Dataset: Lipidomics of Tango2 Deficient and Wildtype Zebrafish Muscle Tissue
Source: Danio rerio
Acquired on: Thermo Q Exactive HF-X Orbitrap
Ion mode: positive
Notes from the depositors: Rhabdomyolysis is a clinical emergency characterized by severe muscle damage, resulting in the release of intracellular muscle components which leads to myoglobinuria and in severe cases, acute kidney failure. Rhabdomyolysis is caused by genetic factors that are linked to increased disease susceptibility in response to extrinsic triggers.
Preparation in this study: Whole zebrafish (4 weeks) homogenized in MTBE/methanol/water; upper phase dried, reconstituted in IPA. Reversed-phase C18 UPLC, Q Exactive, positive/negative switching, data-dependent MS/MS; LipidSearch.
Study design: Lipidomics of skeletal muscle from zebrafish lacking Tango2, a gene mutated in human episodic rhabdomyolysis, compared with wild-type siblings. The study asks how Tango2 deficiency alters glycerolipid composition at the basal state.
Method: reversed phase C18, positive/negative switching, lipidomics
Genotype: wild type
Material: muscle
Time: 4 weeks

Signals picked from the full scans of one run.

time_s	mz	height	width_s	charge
824	1497.9770	6.7e6	12	1
824	913.7246	6.7e6	16	-
824	764.6779	6.6e6	15	-
824	846.7058	4.3e6	7	-
824	1464.9918	4.0e6	17	-
824	1277.3563	4.0e6	143	-
824	671.5034	2.8e6	9	-
824	493.4254	2.8e6	16	-
826	799.6812	3.9e7	9	1
826	517.4256	2.8e7	8	1
826	821.6631	2.7e7	8	1
826	660.6659	2.2e7	7	1
826	495.4413	1.8e7	7	-
826	980.7706	1.1e7	7	1
826	519.4416	1.0e7	8	1
826	1203.3365	8.7e6	13	1
826	953.7624	8.2e6	8	-
826	675.5354	7.5e6	8	-
826	795.6477	7.3e6	7	-
826	1202.3341	7.2e6	21	-
826	1473.9779	6.8e6	15	1
826	837.6401	5.6e6	8	-
826	774.6679	4.1e6	5	-
826	935.7094	3.8e6	8	1
826	1501.4104	3.6e6	7	-
826	592.5022	3.3e6	20	-
827	939.6849	3.6e7	8	1
827	1068.3525	1.3e7	5	-
827	974.7814	1.3e7	7	1
827	960.7958	7.0e6	8	-
827	962.7807	6.5e6	8	-
827	226.1357	4.3e6	166	-
827	985.8823	3.4e6	139	-
829	218.8447	1.7e7	15	-
829	563.5031	1.3e7	7	1
829	973.7255	1.0e7	8	1
829	961.8146	9.7e6	5	-
829	911.7112	8.8e6	21	-
829	267.2108	5.9e6	5	-
829	285.2216	4.4e6	9	-
829	832.7035	4.0e6	5	-
829	983.7808	3.7e6	5	-
829	652.5384	2.7e6	5	-
830	847.6792	4.4e7	11	1
830	889.6685	3.2e7	16	1
830	565.4259	1.6e7	5	1
830	926.7289	1.2e7	16	-
830	863.6542	1.1e7	12	1
830	669.4889	1.1e7	5	-
830	952.7493	7.9e6	7	-
830	537.4875	7.1e6	7	-
830	807.6869	6.9e6	11	1
830	959.7779	6.5e6	9	-
830	784.5847	5.5e6	16	-
830	607.4725	3.9e6	7	-
830	604.5379	3.5e6	59	-
830	762.5971	3.1e6	7	-
830	311.2582	3.0e6	11	-
831	543.4410	5.6e7	11	1
831	1020.8043	2.2e7	11	1
831	778.6916	7.3e6	16	-
831	846.7359	6.4e6	15	-
831	1500.4087	4.1e6	9	-
833	915.6856	5.0e7	13	1
833	884.7412	2.2e7	5	1
833	951.7845	1.4e7	19	-
834	859.7165	4.5e7	7	1
834	936.7935	1.7e7	12	-
834	218.8513	1.4e7	12	-
834	807.6506	9.0e6	8	1
834	781.6341	8.4e6	8	1
834	617.5144	8.1e6	32	-
834	521.4361	7.7e6	11	-
834	1735.4539	7.5e6	13	-
834	787.6800	6.7e6	12	-
834	1761.4698	5.1e6	16	-
834	1751.4217	4.5e6	7	-
835	833.7006	2.5e7	12	1
835	261.2213	2.1e7	12	-
835	317.2474	1.4e7	8	-
835	509.4571	1.3e7	13	1
835	1771.4740	9.3e6	8	1
835	243.2108	3.9e6	20	-
835	769.6363	3.7e6	15	-
837	927.7423	4.4e7	12	-
837	872.7513	3.1e7	17	1
837	1745.4629	1.2e7	11	1
837	1719.4468	1.0e7	8	1
837	796.6533	5.3e6	23	-
837	1707.4301	4.8e6	15	1
837	522.4390	4.6e6	12	-
837	978.8538	4.2e6	11	-
837	741.6047	4.1e6	16	-
837	614.4856	4.0e6	9	-
838	645.4884	3.9e7	7	1
838	949.7277	1.6e7	13	1
838	954.7889	1.0e7	5	-
838	1734.4499	7.9e6	13	-
839	535.4726	4.5e7	19	1
839	924.7731	3.0e7	15	1
839	956.7725	3.0e7	9	1
839	950.7798	2.4e7	20	-
839	531.4407	2.1e7	13	1
839	806.7163	1.4e7	15	-
839	951.7399	1.4e7	16	-
839	650.5231	1.2e7	15	-
839	1449.9762	8.9e6	33	1
839	973.7247	7.8e6	4	-
839	1760.4656	5.8e6	17	-
839	241.1950	4.4e6	11	-
841	567.4412	2.2e7	7	1
841	953.7585	8.0e6	12	-
841	671.5046	7.6e6	8	1
841	806.5707	6.8e6	13	1
841	1279.3564	5.4e6	9	-
841	975.7431	5.1e6	11	-
841	874.7459	4.2e6	8	-
841	977.7526	4.2e6	12	-
841	779.6939	4.1e6	5	-
841	287.2371	3.1e6	9	-
842	928.7787	2.8e7	5	-
842	912.7140	7.8e6	9	-
842	761.5886	5.9e6	13	-
842	702.6210	4.1e6	11	-
842	1797.4921	3.9e6	7	1
843	903.6861	2.1e7	8	1
843	939.7842	1.2e7	8	-
843	847.7170	7.8e6	5	-
843	1475.9939	5.4e6	11	-
843	1499.9950	5.2e6	7	-
843	1748.4680	4.6e6	8	-
843	1447.9643	3.6e6	7	-
845	861.6942	5.1e7	9	1
845	813.6980	3.4e7	13	-
845	1022.8180	2.0e7	13	1
845	835.6785	1.9e7	12	1
845	915.7432	1.6e7	8	-
845	766.6926	1.6e7	7	1
845	912.7653	1.3e7	8	1
845	952.7459	1.1e7	9	-
845	637.5194	1.0e7	8	-
845	937.7245	9.9e6	8	1
845	821.7004	6.4e6	9	-
845	1250.1383	5.6e6	7	1
845	980.2789	5.2e6	9	-
845	1057.2961	5.2e6	31	-
845	259.2057	5.1e6	12	-
845	1203.3341	4.7e6	12	-
845	740.6766	3.6e6	8	-
845	565.5106	3.6e6	8	-
845	675.5346	3.5e6	11	-
845	226.1355	3.4e6	23	-
846	604.5391	3.3e7	7	-
846	982.7877	2.4e7	8	1
846	648.5074	1.2e7	8	-
846	652.5385	7.6e6	11	-
846	962.8115	4.6e6	7	-
846	362.3268	3.7e6	9	-
846	639.4974	2.4e6	7	-
847	891.7433	4.3e7	9	-
847	996.8007	4.0e7	23	1
847	613.5194	3.7e7	13	1
847	521.4568	3.2e7	9	1
847	823.6780	1.8e7	11	1
847	941.7016	1.8e7	15	1
847	519.4409	1.6e7	9	1
847	938.7807	1.2e7	11	-
847	609.4883	1.1e7	8	1
847	1084.8693	1.1e7	5	-
847	495.4416	1.1e7	7	-
847	976.7965	9.5e6	11	1
847	1722.4590	8.6e6	19	-
847	954.7624	6.8e6	8	-
847	1059.8573	5.9e6	5	-
847	1425.3935	4.3e6	11	1
847	285.2215	4.2e6	7	-
847	1710.4550	3.5e6	12	-
849	589.5160	3.6e7	12	-
849	958.7872	2.9e7	11	1
849	218.8487	1.7e7	24	-
849	913.7254	1.5e7	8	1
849	552.5057	7.7e6	7	-
849	928.7392	7.6e6	5	-
849	1452.9981	5.7e6	9	-
849	1058.2962	3.1e6	7	-
849	982.2807	3.0e6	9	-
850	974.8067	2.3e7	11	-
850	955.7743	8.2e6	9	-
850	282.2792	4.9e6	15	-
851	891.6865	3.0e7	11	1
851	809.7028	1.7e7	9	1
851	865.6704	1.6e7	8	1
851	860.7417	1.5e7	5	-
851	780.7077	1.0e7	7	-
851	1672.4517	7.7e6	7	-
851	1135.0578	5.5e6	12	-
851	673.5179	4.3e6	12	-
853	801.6979	3.8e7	9	1
853	1697.4616	1.1e7	9	1
853	311.2582	4.6e6	11	-
854	861.7329	2.8e7	5	1
854	835.7169	2.5e7	9	1
854	918.7035	1.9e7	13	-
854	1723.4746	1.4e7	13	1
854	1749.4919	1.2e7	8	1
854	263.2369	5.2e6	8	-
855	874.7692	3.3e7	12	-
855	1776.5124	9.4e6	11	1
855	337.2738	7.4e6	28	-
855	901.7763	7.3e6	15	-
855	368.4253	5.3e6	24	-
855	523.4521	5.0e6	12	-
857	929.7572	4.2e7	12	1
857	647.5039	3.2e7	7	1
857	1351.3741	4.4e6	21	1
858	1686.4572	8.2e6	13	-
858	507.4414	5.1e6	9	-
858	788.6143	3.7e6	11	-
859	806.7239	4.6e7	17	1
859	823.7178	1.4e7	11	1
859	1203.3355	4.7e6	15	-
859	783.6485	3.1e6	12	-
861	973.8060	5.6e7	13	-
861	936.7739	5.1e7	7	-
861	837.6936	3.1e7	11	1
861	917.6994	2.9e7	17	-
861	218.8464	2.0e7	11	-
861	569.4563	1.9e7	8	1
861	953.8009	1.6e7	12	-
861	1737.4932	1.1e7	9	1
861	927.7859	1.0e7	15	-
861	1675.4594	6.3e6	8	-
861	955.7726	6.1e6	11	-
861	781.7107	5.6e6	7	-
861	797.7019	5.5e6	7	-
862	1711.4737	9.2e6	12	1
862	1764.5065	7.4e6	9	-
862	985.7997	6.6e6	12	-
862	981.2806	3.4e6	12	-
863	996.8026	3.7e7	7	1
863	651.5347	2.4e7	11	1
863	533.4571	1.3e7	16	1
863	849.7347	1.1e7	8	1
863	1700.4718	9.2e6	12	1
863	645.4880	8.8e6	8	-
863	241.1953	5.0e6	8	-
863	259.2058	4.7e6	7	-
863	784.5849	4.0e6	11	-
865	931.7749	3.5e7	11	-
865	917.7564	1.5e7	11	-
865	879.6865	1.4e7	5	1
865	653.5490	1.1e7	13	-
865	953.7541	1.1e7	15	1
865	1726.4873	7.5e6	20	1
865	677.5505	4.8e6	11	-
865	681.6503	4.7e6	13	-
865	875.7543	4.0e6	8	-
866	893.7583	4.3e7	8	-
866	998.8175	4.1e7	9	1
866	615.5349	3.5e7	11	1
866	960.8030	3.0e7	9	1
866	1024.8338	2.4e7	8	1
866	905.7008	2.0e7	9	1
866	915.7402	1.3e7	9	1
866	957.7926	1.3e7	9	-
866	914.7810	1.0e7	12	1
866	1451.9935	6.5e6	31	1
866	939.7411	6.3e6	5	1
866	635.5033	5.2e6	16	-
866	914.7293	5.1e6	11	-
866	956.8047	4.6e6	7	-
866	759.5736	2.8e6	7	-
867	927.7411	4.8e7	8	1
867	613.5194	3.1e7	13	1
867	611.5034	3.0e7	8	1
867	926.7852	1.9e7	20	-
867	940.7968	1.7e7	7	1
867	966.8092	1.5e7	5	1
867	971.7679	1.5e7	5	-
867	943.7160	1.3e7	8	1
867	938.8066	1.1e7	13	-
867	558.4599	7.7e6	9	-
867	637.5190	6.4e6	15	1
867	987.8148	6.2e6	13	-
867	978.8142	6.2e6	5	-
867	761.5888	5.6e6	13	-
867	1131.3156	5.4e6	13	-
867	782.5690	4.7e6	11	-
867	431.1339	4.3e6	27	-
867	1427.3937	4.3e6	8	-
869	591.5327	4.9e7	8	-
869	495.4412	2.0e7	5	1
869	825.6950	1.4e7	8	1
869	1292.4079	1.3e7	5	-
869	1714.4863	7.7e6	8	1
869	803.7127	6.5e6	7	1
869	1204.3339	4.8e6	8	-
869	340.2930	4.8e6	15	-
869	1425.3919	4.5e6	13	-
870	851.7099	5.4e7	9	1
870	768.7073	1.3e7	7	1
870	1676.4765	9.7e6	13	1
870	1740.4963	6.8e6	9	-
870	1752.5043	5.9e6	9	-
870	279.0935	3.6e6	9	-
870	311.2580	3.3e6	5	-
871	867.6859	1.4e7	8	-
871	668.6178	5.2e6	11	-
873	888.7716	2.2e7	5	1
873	263.2370	4.7e6	17	-
874	863.7490	3.4e7	8	1
874	919.7160	2.5e7	13	1
874	1779.5409	2.2e7	7	1
874	339.2895	1.9e7	43	-
874	1743.5182	8.5e6	16	-
875	837.7315	3.8e7	9	1
875	1727.5103	3.4e7	7	1
875	1753.5257	3.3e7	8	1
875	261.2214	2.1e7	13	-
875	317.2476	1.3e7	9	-
875	256.2631	3.8e6	11	-
877	218.8499	2.7e7	51	-
877	1701.4974	1.5e7	11	1
877	525.4665	8.4e6	7	-
877	243.2107	6.2e6	17	-
877	499.4504	5.2e6	13	-
878	649.5196	4.3e7	9	1
878	811.7170	1.3e7	12	-
878	618.5181	4.1e6	9	-
879	893.6999	2.5e7	15	1
879	313.2737	1.1e7	50	-
879	1716.5045	1.1e7	9	1
879	1690.4938	8.1e6	7	-
879	957.7886	6.5e6	8	-
881	928.7994	2.0e7	17	1
881	955.8174	1.0e7	17	-
881	1741.5243	9.8e6	9	1
881	647.5038	9.5e6	7	1
881	509.4570	9.4e6	12	-
881	1768.5388	9.2e6	9	-
881	954.7611	6.1e6	5	-
881	1678.4872	5.5e6	8	-
882	782.7227	1.3e7	12	1
882	655.5659	1.2e7	9	1
882	945.7301	7.5e6	11	-
883	595.4725	2.1e7	9	1
883	825.7303	1.3e7	7	1
883	851.7486	1.3e7	8	1
883	1730.5220	1.1e7	19	-
883	714.6190	9.8e6	7	-
883	654.5524	5.3e6	9	-
883	989.8341	5.0e6	12	-
883	678.5533	3.9e6	8	-
883	679.5662	3.9e6	9	-
883	963.9058	3.8e6	8	-
883	609.4879	3.1e6	8	-
885	369.3517	4.8e7	9	1
885	651.5350	3.5e7	11	1
885	933.7895	2.7e7	12	1
885	1000.8329	2.5e7	8	1
885	919.7720	2.2e7	9	-
885	954.8113	1.9e7	19	-
885	637.5189	1.8e7	9	1
885	881.7016	1.7e7	8	1
885	839.7104	1.5e7	9	1
885	916.7969	1.3e7	8	1
885	806.5705	1.0e7	5	1
885	758.5705	1.0e7	5	-
885	890.7263	1.0e7	5	-
885	1704.5039	9.0e6	17	-
885	942.7593	8.8e6	8	1
885	941.7581	8.4e6	9	-
885	784.5853	8.1e6	7	-
885	916.7416	7.0e6	7	-
885	915.7419	6.2e6	7	-
885	664.4576	5.6e6	19	-
885	973.7858	4.8e6	7	-
885	327.2894	4.4e6	8	-
886	929.7560	3.6e7	11	1
886	907.7161	2.3e7	9	1
886	760.5857	2.2e7	8	1
886	536.4759	2.2e7	13	-
886	917.7559	2.0e7	11	1
886	942.8121	1.6e7	9	1
886	968.8282	6.1e6	8	1
886	639.5339	5.6e6	27	-
886	1425.3922	5.3e6	5	-
886	946.7348	5.3e6	9	-
886	384.3260	5.1e6	12	-
886	1004.8539	5.1e6	5	-
886	341.3052	4.9e6	8	-
886	840.8163	4.4e6	7	-
886	607.3909	3.7e6	11	-
886	581.5416	3.7e6	5	-
886	645.6295	3.0e6	5	-
887	585.4879	4.8e7	8	1
887	962.8175	2.9e7	13	1
887	1002.8475	1.6e7	11	-
887	959.8065	8.6e6	11	-
887	1722.4754	5.1e6	9	-
